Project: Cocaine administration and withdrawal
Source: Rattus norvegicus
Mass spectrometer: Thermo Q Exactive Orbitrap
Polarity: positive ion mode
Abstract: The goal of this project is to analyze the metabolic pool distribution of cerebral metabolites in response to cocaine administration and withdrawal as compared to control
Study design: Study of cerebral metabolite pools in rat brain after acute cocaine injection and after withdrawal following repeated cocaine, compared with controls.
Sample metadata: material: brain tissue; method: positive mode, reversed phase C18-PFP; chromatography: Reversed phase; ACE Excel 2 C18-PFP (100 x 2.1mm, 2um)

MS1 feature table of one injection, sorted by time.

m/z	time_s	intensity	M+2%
169.2	155	7.0e6	-
186.1	155	1.8e6	-
168.3	155	1.7e6	-
191.2	155	2.0e5	-
724.1	155	1.7e5	-
352.8	155	9.2e5	7
351.8	155	3.2e5	-
575.0	155	1.6e5	-
185.1	155	6.9e6	-
368.8	155	2.5e6	4
201.9	155	8.9e5	-
368.0	155	7.5e5	-
390.9	155	3.2e5	-
261.2	155	3.2e5	-
596.5	155	1.9e5	-
190.1	156	1.2e6	-
592.2	156	2.3e5	-
606.2	156	2.2e5	-
531.5	157	2.6e5	-
481.3	157	2.2e5	-
532.2	157	2.0e5	-
531.7	157	4.1e5	-
150.2	157	2.3e5	-
399.0	157	3.1e5	-
480.7	157	1.8e5	-
401.8	158	1.1e6	-
194.1	158	2.8e5	-
401.1	158	2.3e5	-
567.1	158	2.1e5	-
415.7	159	3.4e5	-
357.1	159	4.0e5	9
402.8	159	2.5e5	-
416.0	159	2.0e5	18
568.8	160	4.5e5	-
534.0	160	3.8e5	-
400.0	160	2.1e5	-
356.5	160	6.8e5	-
344.2	160	4.1e5	4
427.1	160	2.8e5	-
852.6	160	2.5e5	-
